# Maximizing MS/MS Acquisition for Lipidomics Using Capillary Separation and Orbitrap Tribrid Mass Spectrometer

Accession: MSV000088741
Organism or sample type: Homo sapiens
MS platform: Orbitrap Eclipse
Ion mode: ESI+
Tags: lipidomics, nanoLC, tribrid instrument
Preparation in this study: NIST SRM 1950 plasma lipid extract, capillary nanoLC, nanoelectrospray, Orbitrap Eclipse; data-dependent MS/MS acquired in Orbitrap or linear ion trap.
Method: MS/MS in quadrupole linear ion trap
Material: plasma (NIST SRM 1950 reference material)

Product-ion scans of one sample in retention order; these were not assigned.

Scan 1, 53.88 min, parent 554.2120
512.0380 <139> 511.6970 <112>
492.3160 <35> 469.7760 <400>
453.4120 <107> 441.8210 <36>
427.8290 <597> 426.8850 <190>
395.4870 <38> 385.6960 <999>
384.7310 <403> 371.2171 <51>
357.9001 <104> 356.8780 <141>
355.3500 <52> 354.9790 <110>
299.0310 <55> 297.1691 <63>
285.0450 <51> 241.1710 <82>
240.7860 <45> 240.1530 <52>
239.1210 <90> 238.8040 <43>
225.0360 <42> 224.0951 <35>
222.9360 <101> 221.0951 <47>

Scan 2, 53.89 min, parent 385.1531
369.1960 <106> 358.9441 <379>
314.0921 <74> 301.1331 <304>
299.2491 <146> 298.8110 <141>
298.1780 <105> 297.0251 <245>
295.1181 <72> 243.1221 <64>
241.1050 <337> 240.1540 <243>
239.7341 <66> 239.1580 <125>
230.9571 <81> 228.9790 <206>
227.0250 <999> 226.1180 <194>
225.0511 <635> 223.1191 <391>
221.1570 <194> 168.9981 <164>
166.9780 <341> 151.0050 <212>
149.0410 <287> 90.9560 <200>
74.9930 <71> 74.0821 <181>

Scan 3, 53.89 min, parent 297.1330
282.9930 <215> 281.3371 <38>
280.8750 <104> 279.1170 <47>
255.1550 <34> 251.0950 <36>
228.9530 <220> 227.0300 <999>
225.9780 <216> 225.0311 <389>
209.0641 <37> 199.2370 <46>
148.8751 <29> 138.9771 <40>
135.0670 <34> 133.0420 <38>
111.0830 <116> 95.0270 <51>
93.0920 <114> 91.0041 <191>
85.0390 <82> 83.0590 <136>
74.9970 <59> 73.0091 <272>
71.0700 <121> 69.0150 <163>
56.9790 <212> 55.0190 <240>

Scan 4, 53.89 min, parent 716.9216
606.9380 <562> 593.2031 <204>
592.8411 <216> 579.9850 <858>
565.7180 <295> 543.7500 <402>
538.6600 <217> 522.9250 <250>
516.0721 <176> 515.7550 <346>
512.1121 <364> 511.7820 <999>
510.9021 <221> 497.8470 <248>
494.8660 <279> 484.9771 <380>
470.2310 <197> 469.7510 <557>
468.8311 <207> 448.9780 <183>
442.7101 <191> 427.8550 <477>
426.8230 <207> 426.3690 <182>
400.8100 <285> 385.8720 <633>
384.7720 <217> 357.7511 <270>

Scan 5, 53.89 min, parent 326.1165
284.3240 <46> 283.9480 <65>
266.2151 <29> 253.1711 <27>
245.1730 <22> 242.0350 <999>
227.9341 <32> 209.9390 <23>
205.8580 <23> 198.9360 <26>
186.0991 <27> 183.0971 <111>
175.1150 <34> 160.8831 <23>
147.0801 <53> 142.0691 <41>
121.0951 <113> 117.0831 <65>
98.9000 <21> 95.0491 <24>
84.9630 <39> 58.9201 <342>
56.9330 <105>

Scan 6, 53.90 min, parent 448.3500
430.2090 <106> 428.8800 <62>
414.9580 <57> 361.9590 <999>
360.8751 <162> 359.9560 <91>
358.0640 <55> 345.8330 <62>
327.7561 <77> 283.1611 <55>
232.9540 <62> 226.7540 <55>
222.9091 <56> 222.1890 <62>
168.8310 <69> 167.8650 <57>
167.0370 <207> 149.9721 <273>
148.9740 <807> 100.0280 <79>
99.0821 <114> 91.8631 <82>
88.0940 <137> 85.0720 <317>
72.9260 <60> 71.0240 <156>
57.9090 <74> 56.9960 <114>

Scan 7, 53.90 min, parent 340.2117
322.2761 <140> 283.3060 <143>
279.8730 <161> 277.0910 <262>
267.0940 <469> 249.1511 <518>
239.0851 <318> 227.0590 <377>
219.9951 <181> 213.1790 <191>
210.0900 <436> 209.0770 <180>
196.0861 <137> 192.9520 <167>
176.9900 <209> 165.1020 <372>
161.0621 <182> 151.1010 <185>
149.0331 <387> 121.1161 <193>
111.0520 <221> 109.0101 <238>
100.1160 <341> 83.0430 <359>
71.0590 <162> 58.9520 <248>
56.9710 <999> 54.9990 <178>

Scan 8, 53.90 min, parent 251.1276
233.1311 <74> 215.1580 <20>
195.1590 <22> 177.2131 <26>
174.9480 <27> 162.9971 <35>
152.9321 <65> 152.1050 <23>
149.0121 <305> 135.0560 <22>
120.0001 <81> 117.0740 <29>
109.0390 <23> 104.9190 <30>
98.9441 <212> 95.0760 <92>
93.0360 <26> 81.0390 <25>
68.9630 <22> 58.9991 <999>
56.9510 <111>

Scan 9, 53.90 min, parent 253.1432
235.0770 <245> 228.9440 <99>
225.1580 <142> 197.1900 <741>
196.8480 <205> 179.0410 <314>
165.1170 <118> 154.9830 <109>
147.0461 <148> 141.0250 <777>
122.9791 <189> 113.0661 <156>
109.1140 <266> 106.9950 <105>
103.0330 <134> 102.1240 <214>
98.9530 <850> 97.0861 <294>
94.9770 <435> 85.0690 <238>
83.0560 <231> 80.9640 <324>
71.0571 <162> 68.9970 <312>
66.9780 <166> 58.9220 <126>
57.0580 <999> 55.0020 <188>

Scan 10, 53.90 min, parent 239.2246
221.1100 <901> 193.1100 <106>
183.1140 <79> 179.1390 <73>
162.8901 <117> 155.0320 <82>
151.0261 <87> 141.0341 <85>
137.1521 <72> 133.0030 <80>
122.9680 <120> 119.1141 <97>
109.0960 <190> 105.0290 <445>
102.0810 <999> 97.0080 <101>
95.1270 <185> 91.1240 <773>
88.9871 <354> 85.0430 <98>
80.9161 <86> 73.0090 <311>
69.0690 <95> 60.0721 <84>
59.0291 <91> 56.9540 <402>
54.9961 <73> 44.9240 <424>

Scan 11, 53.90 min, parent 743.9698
710.6520 <167> 706.8600 <131>
624.0771 <182> 623.7181 <340>
541.7750 <311> 540.7360 <187>
528.6510 <189> 514.9611 <256>
513.7831 <196> 499.6750 <124>
498.8210 <166> 494.0800 <286>
488.7691 <127> 480.8420 <190>
473.1441 <203> 472.7520 <254>
457.8021 <212> 430.1581 <130>
428.8020 <162> 414.7090 <132>
402.9911 <199> 308.0870 <133>
292.0231 <117> 286.2780 <140>
285.8370 <164> 184.0421 <999>
88.0370 <933> 74.0970 <116>

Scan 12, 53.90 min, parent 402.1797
357.0440 <216> 316.1941 <354>
302.1211 <306> 300.9950 <314>
298.1701 <443> 297.7810 <266>
297.1911 <519> 242.1561 <520>
241.1461 <342> 240.0181 <502>
239.2051 <226> 228.1160 <759>
227.1080 <366> 226.7921 <371>
226.0290 <490> 224.9770 <473>
223.0140 <551> 222.1090 <246>
169.0300 <313> 168.1100 <287>
166.9581 <248> 150.9200 <229>
148.9540 <825> 123.0181 <253>
85.0630 <214> 72.9660 <321>
71.0881 <999> 57.0350 <517>

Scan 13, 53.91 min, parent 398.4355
384.8680 <22> 382.4450 <37>
381.3170 <25> 374.6740 <20>
371.7760 <20> 371.4450 <38>
370.7600 <999> 358.1051 <45>
357.0291 <482> 356.0080 <47>
353.8291 <29> 338.2330 <70>
201.9700 <23> 189.1091 <31>
170.1770 <27> 124.0810 <25>
123.1520 <49> 100.1400 <25>
94.9640 <42> 85.0840 <91>
83.0660 <31> 70.9630 <25>
59.9540 <48> 57.0230 <105>

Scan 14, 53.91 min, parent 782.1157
589.0731 <21> 585.0040 <69>
553.3750 <23> 552.9000 <198>
525.9220 <93> 510.8560 <58>
468.7800 <47> 426.8040 <31>
384.9030 <32> 184.0641 <999>
88.0220 <342> 86.0991 <42>

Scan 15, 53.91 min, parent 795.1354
689.1551 <85> 685.4211 <73>
651.8370 <77> 589.0020 <172>
585.7501 <75> 585.3170 <72>
584.2730 <94> 583.9110 <569>
552.8540 <112> 552.0281 <999>
540.0550 <86> 524.9800 <204>
523.5370 <81> 510.1550 <105>
509.7701 <194> 509.0350 <82>
482.1081 <72> 456.7470 <108>
441.7301 <165> 438.7850 <130>
419.2470 <76> 399.8421 <118>
371.6870 <155> 211.1470 <77>
184.1991 <633> 124.1611 <131>
122.8900 <88> 103.1391 <433>

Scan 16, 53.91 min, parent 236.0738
219.0701 <873> 217.7801 <69>
207.9280 <79> 180.1260 <483>
178.9860 <157> 177.9550 <37>
175.9420 <46> 159.0660 <37>
140.8910 <511> 134.9890 <111>
133.0030 <36> 131.0700 <45>
125.1420 <36> 123.9370 <49>
122.0841 <47> 104.9800 <110>
103.9960 <47> 102.1300 <434>
97.0201 <65> 95.0751 <302>
93.0210 <78> 88.9750 <79>
87.0520 <52> 77.0240 <103>
73.9980 <38> 59.0461 <168>
58.0090 <167> 57.0110 <999>

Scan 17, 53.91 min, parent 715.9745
606.0300 <532> 591.8751 <219>
579.3710 <91> 578.9390 <455>
564.9110 <141> 563.7760 <254>
543.2920 <91> 542.8790 <309>
536.8571 <89> 526.7750 <106>
522.1280 <120> 521.6910 <129>
516.0200 <133> 514.7720 <409>
510.9471 <956> 493.7160 <93>
483.9830 <216> 483.5570 <205>
482.8470 <95> 468.9030 <825>
441.8100 <362> 426.8361 <932>
425.6931 <175> 400.7411 <176>
399.8290 <233> 398.6660 <99>
384.7860 <999> 356.8210 <381>

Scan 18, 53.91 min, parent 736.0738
708.6650 <87> 657.9351 <246>
641.8600 <110> 618.8571 <461>
583.6260 <87> 576.3600 <89>
569.0580 <89> 566.7631 <106>
552.0480 <783> 551.0031 <170>
548.6430 <94> 542.9690 <137>
524.9050 <288> 524.1640 <254>
514.1410 <113> 509.9931 <396>
502.6911 <92> 482.7820 <276>
471.7680 <118> 470.8550 <113>
469.0090 <88> 468.3651 <122>
425.9720 <212> 386.8290 <99>
385.8620 <97> 383.9920 <206>
88.0100 <667> 74.0990 <999>

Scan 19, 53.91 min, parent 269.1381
235.1151 <44> 228.2330 <56>
214.0780 <39> 196.9910 <33>
196.1090 <39> 168.0591 <73>
158.1561 <114> 154.1361 <48>
152.0020 <44> 125.0630 <39>
123.0900 <75> 119.1091 <37>
108.9011 <38> 100.0770 <483>
99.0220 <999> 98.0641 <68>
97.0780 <57> 95.1260 <88>
88.0500 <79> 84.9471 <52>
84.0901 <81> 83.0260 <102>
71.0570 <135> 68.9981 <45>
57.9811 <43> 57.0360 <194>
56.0570 <56> 54.9580 <299>

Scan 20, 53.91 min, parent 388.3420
371.1131 <85> 355.0000 <132>
299.2290 <25> 284.9520 <123>
284.1391 <23> 274.2750 <23>
259.0860 <62> 242.1090 <52>
240.9810 <47> 227.9640 <52>
227.1390 <46> 225.8810 <26>
223.0740 <42> 169.0630 <32>
166.9490 <22> 147.0090 <427>
133.1001 <40> 129.0000 <999>
111.0001 <504> 101.0571 <284>
88.9761 <36> 88.0281 <52>
73.9640 <41> 73.0431 <92>
71.0890 <133> 56.9830 <179>

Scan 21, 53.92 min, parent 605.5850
579.4271 <61> 570.6580 <664>
563.9320 <84> 542.1190 <188>
514.7170 <109> 499.8330 <91>
493.9460 <58> 472.8491 <69>
440.1620 <68> 429.2561 <70>
416.7110 <66> 415.8300 <119>
414.4471 <134> 387.3730 <80>
372.2150 <73> 346.6520 <65>
346.2761 <574> 299.2840 <999>
137.1591 <56> 135.0690 <92>
125.1021 <63> 122.9290 <58>
109.1501 <164> 95.0790 <181>
85.0361 <96> 81.0301 <95>
70.9621 <113> 68.8970 <78>

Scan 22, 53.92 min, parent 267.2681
249.0981 <181> 193.1420 <105>
189.0811 <119> 169.1420 <100>
165.0930 <222> 161.0540 <163>
153.1190 <98> 151.0900 <230>
148.9890 <323> 147.1441 <113>
133.1140 <125> 125.0030 <96>
123.1030 <362> 120.9340 <111>
119.0560 <141> 111.1460 <149>
109.0230 <243> 106.9661 <91>
105.0210 <115> 99.0210 <245>
97.0290 <280> 95.0850 <260>
84.9701 <92> 83.0470 <262>
81.0050 <212> 71.0150 <132>
68.9671 <277> 57.0620 <999>

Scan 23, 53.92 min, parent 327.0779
243.7381 <46> 240.2061 <31>
239.0510 <999> 234.0020 <24>
232.9560 <31> 229.0870 <24>
227.1070 <67> 226.0080 <28>
225.0690 <224> 221.0750 <628>
154.0430 <23> 152.9160 <24>
110.9750 <24> 102.1190 <54>
98.9320 <110> 91.1290 <51>
90.0360 <21> 85.0751 <20>
73.0110 <74> 57.0121 <67>

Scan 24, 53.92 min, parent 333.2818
318.0770 <236> 315.1281 <625>
300.3101 <147> 291.2530 <316>
273.1510 <316> 267.2040 <156>
255.2611 <145> 230.9640 <175>
197.1380 <999> 162.9481 <218>
161.1040 <271> 150.8901 <238>
149.0160 <525> 147.0260 <265>
137.0730 <131> 133.0590 <626>
120.9841 <306> 119.0150 <472>
109.0020 <155> 99.0480 <329>
96.9980 <545> 95.1010 <413>
89.0460 <133> 85.0691 <295>
80.9580 <148> 70.9940 <627>
68.9050 <208> 56.9201 <347>

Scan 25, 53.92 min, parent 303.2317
285.1300 <274> 257.2290 <264>
256.8540 <180> 214.0830 <103>
207.0341 <131> 201.1011 <121>
191.0540 <100> 175.0121 <115>
163.1250 <155> 158.9540 <112>
145.0191 <179> 135.0900 <228>
132.9791 <115> 123.1101 <132>
121.0030 <199> 111.0300 <106>
109.0730 <150> 102.1410 <999>
99.9370 <376> 98.9880 <905>
94.9730 <101> 89.0020 <143>
85.0871 <198> 81.0421 <137>
66.9620 <146> 60.0161 <113>
56.9420 <168> 54.8980 <189>

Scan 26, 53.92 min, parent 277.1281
258.9741 <114> 235.2431 <999>
231.0990 <79> 221.0650 <507>
217.2741 <89> 203.1000 <178>
193.2250 <102> 189.1660 <72>
183.0001 <143> 179.0450 <164>
175.1350 <237> 171.2180 <123>
165.0721 <155> 162.9930 <110>
161.0710 <200> 159.0400 <239>
156.9240 <290> 146.9440 <76>
137.0660 <146> 133.1190 <138>
130.9991 <74> 119.0320 <89>
109.0851 <90> 104.9240 <63>
83.0611 <71> 68.9180 <63>
56.9911 <672> 54.9790 <76>

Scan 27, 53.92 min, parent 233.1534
215.1631 <273> 197.0741 <102>
191.0610 <580> 187.0611 <134>
178.0981 <125> 177.1850 <183>
172.9890 <85> 163.0671 <98>
158.9520 <213> 149.0330 <165>
146.9580 <117> 135.0130 <278>
131.1130 <148> 121.1400 <359>
119.0681 <222> 117.0011 <91>
108.0120 <88> 107.0920 <112>
104.9130 <141> 101.0580 <173>
96.9550 <114> 94.9950 <141>
82.9930 <104> 81.1090 <205>
68.9810 <236> 58.9030 <379>
57.0390 <999> 54.9060 <133>

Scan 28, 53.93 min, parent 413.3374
395.4480 <295> 358.0110 <865>
355.8730 <317> 339.2991 <301>
334.2150 <256> 329.0570 <290>
327.8030 <215> 312.1851 <237>
303.0390 <291> 295.1771 <294>
277.2010 <383> 273.2830 <249>
267.8950 <284> 267.2720 <388>
243.8801 <232> 224.9611 <279>
203.2331 <378> 188.9641 <306>
167.0681 <315> 166.0590 <262>
147.0721 <382> 128.9590 <264>
111.0590 <731> 108.8810 <208>
84.9801 <680> 83.0000 <276>
73.9940 <546> 71.0210 <999>

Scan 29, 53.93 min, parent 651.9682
634.0580 <58> 584.1851 <66>
583.8500 <228> 556.8491 <64>
553.0320 <48> 552.0090 <999>
551.4951 <46> 550.3350 <39>
525.4011 <52> 524.8521 <263>
513.8760 <37> 510.0470 <681>
482.8560 <241> 468.4870 <31>
467.9150 <594> 467.5291 <61>
466.8650 <51> 441.0481 <87>
440.6901 <122> 425.7970 <338>
399.7650 <62> 399.3061 <50>
398.6910 <89> 384.2460 <34>
383.9380 <153> 371.7230 <58>
355.9500 <62> 264.2700 <35>

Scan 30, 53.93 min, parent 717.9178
608.3450 <200> 607.9420 <270>
581.0900 <221> 580.7740 <311>
566.1270 <183> 565.6870 <253>
538.8670 <295> 523.8370 <859>
516.7740 <199> 512.8360 <999>
511.9250 <200> 511.0340 <233>
498.8060 <289> 495.8090 <216>
485.8890 <219> 484.8040 <606>
479.9390 <195> 470.9071 <251>
442.8270 <277> 429.0590 <266>
428.7010 <323> 427.7031 <196>
425.8141 <186> 401.6851 <217>
400.6900 <501> 386.8170 <459>
384.8550 <311> 356.9810 <206>

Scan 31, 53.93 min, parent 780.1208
721.4740 <211> 675.7410 <81>
650.9951 <71> 607.8290 <73>
597.6970 <201> 597.3541 <145>
587.1780 <73> 582.9630 <350>
581.8360 <78> 568.8860 <64>
555.9010 <116> 551.5530 <67>
551.0480 <999> 546.9510 <86>
526.7510 <99> 523.7971 <218>
508.9540 <174> 467.0740 <99>
440.7740 <86> 439.7940 <106>
427.1270 <165> 398.7151 <87>
387.8870 <87> 382.7040 <83>
302.3740 <56> 184.0090 <671>
146.9350 <124> 89.0700 <57>

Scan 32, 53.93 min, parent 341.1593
325.0450 <277> 324.6721 <31>
245.1720 <21> 149.0591 <24>
109.1250 <50> 98.9880 <999>
95.0970 <66> 92.9851 <31>
91.0060 <719> 87.9981 <24>
85.0620 <33> 83.1141 <42>
80.9961 <80> 75.0970 <35>
73.0991 <790> 71.0090 <76>
68.9861 <29> 57.0260 <115>
54.9490 <156>

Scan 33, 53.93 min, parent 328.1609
285.8900 <23> 244.0630 <54>
241.8980 <22> 239.0441 <999>
233.9941 <29> 233.1910 <21>
227.0120 <78> 225.0491 <305>
220.9820 <741> 164.1271 <29>
153.9220 <39> 148.9730 <27>
102.1020 <38> 98.9720 <98>
94.9190 <20> 90.9731 <80>
90.0580 <21> 89.0751 <21>
72.9890 <52> 56.9630 <37>

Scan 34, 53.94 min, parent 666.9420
624.8070 <78> 547.8181 <37>
543.1070 <57> 542.7930 <89>
529.8990 <71> 515.8380 <175>
501.1370 <74> 500.7760 <157>
473.7021 <74> 458.7971 <162>
431.7140 <57> 417.0780 <36>
416.7170 <95> 416.4090 <44>
369.3680 <999> 358.9321 <35>
259.3141 <60> 229.1641 <46>
203.1121 <53> 189.2400 <46>
175.1780 <65> 161.1770 <84>
149.1001 <47> 147.1461 <37>
135.1440 <75> 132.9841 <42>
111.0220 <42> 97.1050 <34>

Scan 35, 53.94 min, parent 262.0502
247.0800 <60> 244.0910 <249>
234.0720 <58> 219.9561 <78>
217.8560 <152> 214.1120 <89>
190.0080 <70> 187.1740 <67>
177.8560 <999> 175.8350 <47>
173.9520 <78> 172.1370 <76>
171.1120 <45> 163.9790 <56>
159.9711 <282> 158.8250 <291>
149.8701 <84> 148.9021 <46>
141.0400 <60> 139.1040 <55>
133.9430 <44> 114.9040 <54>
113.0511 <153> 99.0380 <465>
96.9611 <68> 84.0190 <55>
74.0360 <49> 57.0340 <148>

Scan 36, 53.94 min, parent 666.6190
650.8690 <51> 577.4150 <42>
544.3900 <49> 522.6130 <40>
490.0191 <123> 477.3020 <58>
385.0951 <52> 371.2600 <241>
370.1971 <107> 369.6500 <74>
369.2440 <999> 311.3840 <40>
283.0731 <68> 272.1150 <52>
261.1570 <40> 233.2800 <77>
219.2220 <46> 215.1631 <44>
188.9561 <117> 175.0390 <58>
163.0941 <42> 160.9651 <175>
147.1390 <101> 135.0500 <139>
121.0751 <47> 102.1061 <95>
95.0080 <75> 83.0990 <57>

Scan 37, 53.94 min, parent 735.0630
735.0600 <92> 683.4841 <133>
657.0640 <129> 633.1611 <51>
627.5380 <57> 618.0600 <68>
582.8621 <147> 580.1581 <59>
551.6590 <79> 550.8521 <380>
523.8331 <175> 509.0540 <52>
508.6660 <202> 498.0050 <60>
482.7910 <82> 481.9350 <77>
469.7600 <48> 466.8110 <207>
438.9990 <53> 424.8190 <181>
398.7780 <142> 385.7940 <53>
355.0220 <76> 338.2881 <50>
183.9891 <63> 102.0920 <999>
88.0750 <159> 74.0010 <183>

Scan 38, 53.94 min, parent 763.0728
746.0800 <89> 675.0491 <97>
620.2250 <120> 619.6780 <364>
609.5041 <177> 596.9340 <96>
579.9740 <131> 578.7260 <92>
565.6420 <143> 547.2210 <96>
544.6931 <133> 542.1820 <90>
537.4901 <115> 521.6740 <129>
514.1240 <126> 495.5470 <90>
492.4720 <242> 484.3870 <164>
443.1930 <92> 435.9780 <97>
417.1410 <188> 383.7290 <110>
302.8450 <192> 299.2620 <110>
286.1041 <298> 88.9340 <123>
88.0600 <999> 72.0840 <96>

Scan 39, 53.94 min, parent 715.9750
606.9800 <269> 580.2540 <196>
579.8760 <356> 564.7281 <241>
551.0970 <205> 543.8110 <448>
537.9160 <170> 522.7390 <515>
516.1480 <151> 515.8110 <248>
511.9361 <999> 510.8980 <171>
495.0650 <251> 494.6920 <171>
484.7630 <581> 483.8340 <501>
473.7581 <201> 470.2451 <207>
469.8290 <534> 468.7971 <229>
442.3911 <192> 441.7551 <211>
427.8800 <785> 427.4730 <266>
426.7141 <407> 399.6951 <288>
385.7130 <644> 384.7550 <465>

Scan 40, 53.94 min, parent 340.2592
323.2380 <127> 284.2121 <118>
277.2320 <273> 267.1371 <247>
249.1050 <499> 238.9221 <110>
231.1100 <100> 227.1260 <107>
221.1070 <284> 210.1520 <372>
209.2360 <142> 193.1330 <130>
182.1490 <154> 165.1720 <126>
152.0531 <85> 151.0750 <214>
124.0630 <130> 112.1540 <106>
111.0561 <112> 109.0211 <204>
100.1250 <281> 97.0840 <188>
88.0451 <113> 83.9960 <136>
82.9880 <102> 71.0691 <115>
69.0280 <139> 56.9680 <999>

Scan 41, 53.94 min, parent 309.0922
249.0310 <37> 212.9590 <36>
175.1400 <22> 165.1540 <21>
123.1110 <239> 117.0260 <91>
115.1400 <22> 97.1020 <24>
58.9851 <999> 56.9411 <145>

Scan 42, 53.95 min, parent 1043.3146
698.9170 <219> 635.1150 <126>
584.7930 <120> 553.6220 <115>
552.9850 <999> 552.1220 <164>
526.2180 <181> 525.8630 <122>
520.9140 <206> 512.4730 <131>
510.9430 <417> 510.6160 <103>
509.9910 <123> 497.5641 <120>
482.9410 <126> 468.8150 <417>
467.8260 <148> 443.0911 <130>
441.7201 <273> 439.1900 <133>
434.3330 <111> 426.9900 <183>
426.6600 <161> 400.7100 <109>
385.3190 <199> 384.7551 <514>
383.7890 <150> 356.6660 <171>

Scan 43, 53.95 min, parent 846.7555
719.7300 <87> 693.6730 <176>
668.7120 <70> 637.5051 <118>
601.5740 <219> 595.2120 <78>
582.8550 <82> 575.3680 <695>
574.0560 <219> 573.6100 <313>
569.6120 <70> 549.4440 <999>
547.3420 <327> 530.3641 <95>
474.4640 <71> 469.2050 <72>
466.5460 <128> 444.8660 <117>
407.3490 <148> 337.7840 <129>
303.1350 <133> 277.2450 <132>
261.3090 <116> 239.2730 <102>
237.0841 <91> 184.0710 <339>
166.1640 <79> 85.0460 <100>

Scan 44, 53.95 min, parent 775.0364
714.9390 <831> 604.9890 <331>
590.8450 <222> 577.9561 <462>
564.1210 <216> 551.9720 <225>
542.0090 <327> 541.6990 <279>
525.8240 <158> 524.9310 <147>
514.9440 <170> 513.9960 <506>
509.8820 <982> 508.9561 <190>
482.7610 <293> 481.9391 <161>
467.7390 <742> 467.1680 <151>
466.7271 <149> 440.6931 <527>
425.7191 <999> 383.7191 <748>
356.2150 <198> 315.7070 <239>
315.2570 <968> 314.3620 <551>
240.9730 <179> 184.0940 <213>

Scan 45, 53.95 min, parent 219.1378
176.1540 <26> 174.0480 <140>
159.9031 <26> 156.0930 <243>
155.0150 <67> 129.0270 <64>
111.9370 <118> 111.0300 <142>
102.0790 <31> 101.0740 <95>
100.0390 <999> 88.0771 <21>
84.0520 <56> 83.0190 <86>
59.0200 <34>

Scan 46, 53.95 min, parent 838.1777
820.0750 <114> 792.6411 <99>
652.9440 <121> 597.4100 <133>
585.0980 <184> 563.4780 <66>
552.9211 <999> 551.9880 <103>
533.8500 <102> 531.8590 <58>
525.8831 <351> 511.0970 <312>
510.7230 <231> 490.0140 <67>
468.9000 <219> 468.5100 <66>
426.9380 <83> 420.1250 <120>
400.1660 <95> 395.9131 <69>
384.7631 <76> 349.3220 <68>
266.2040 <65> 239.2220 <76>
195.1720 <92> 185.0951 <58>
184.0440 <965> 103.0640 <148>

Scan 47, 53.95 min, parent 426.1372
411.1900 <25> 408.1330 <38>
397.9961 <48> 391.2130 <28>
383.9700 <180> 369.7180 <63>
369.3400 <29> 356.6681 <54>
355.7810 <999> 355.1990 <128>
354.7321 <73> 353.9720 <28>
349.1880 <68> 288.9270 <52>
271.0460 <378> 231.0270 <37>
228.9541 <704> 177.1031 <29>
159.0441 <31> 142.0931 <30>
124.0680 <26> 115.0860 <24>
110.8781 <31> 102.0581 <74>
101.0900 <286> 71.0260 <33>
58.9290 <64> 56.9980 <74>

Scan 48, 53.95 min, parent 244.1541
226.9461 <46> 225.9980 <37>
216.2600 <28> 215.9271 <23>
198.0490 <35> 187.9590 <35>
180.1031 <38> 169.9711 <26>
162.1740 <26> 159.9361 <51>
158.0010 <29> 141.0761 <83>
131.8920 <38> 122.9750 <29>
121.0631 <23> 113.9440 <34>
112.9800 <29> 112.0150 <42>
109.0530 <22> 86.8971 <35>
85.0041 <24> 72.9330 <411>
71.0321 <53> 68.9921 <38>
57.0520 <80> 54.9691 <999>

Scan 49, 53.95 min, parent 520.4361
502.3760 <123> 467.4901 <36>
439.1910 <47> 383.4670 <36>
378.1610 <40> 300.0791 <131>
299.2260 <37> 298.8651 <152>
280.3230 <68> 264.2450 <50>
263.1200 <40> 258.1590 <47>
255.0520 <68> 239.0920 <48>
234.2971 <49> 229.1080 <33>
225.1290 <47> 223.0471 <108>
184.0721 <999> 167.0660 <36>
161.1311 <56> 159.8851 <35>
104.0890 <501> 89.0731 <38>
88.0440 <454> 86.0821 <63>
74.0901 <55> 68.9650 <73>

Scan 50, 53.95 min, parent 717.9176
658.9610 <455> 581.7020 <430>
567.7050 <323> 566.9421 <680>
553.9700 <442> 552.8800 <264>
545.6740 <376> 539.8630 <308>
528.8300 <250> 525.1561 <412>
524.6060 <906> 523.0651 <312>
514.2340 <394> 499.7681 <512>
496.7931 <691> 496.0031 <278>
486.8811 <299> 485.7910 <559>
471.7680 <442> 470.7970 <480>
458.0150 <259> 443.8290 <245>
430.0780 <339> 428.8830 <825>
401.7910 <329> 357.8940 <317>
184.0961 <999> 88.0591 <419>

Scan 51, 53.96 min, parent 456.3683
437.9900 <129> 403.6991 <85>
400.9970 <110> 386.6630 <92>
386.2670 <104> 374.4300 <180>
358.8010 <388> 356.8620 <308>
354.0891 <118> 334.6880 <125>
314.1781 <145> 291.3360 <141>
277.8381 <81> 271.0870 <78>
269.0480 <139> 232.1150 <245>
226.9600 <182> 205.1300 <84>
183.9610 <83> 160.8730 <94>
143.0631 <261> 136.0521 <153>
131.0261 <187> 117.0900 <80>
88.0921 <484> 74.0451 <999>
60.0050 <91> 59.0840 <350>
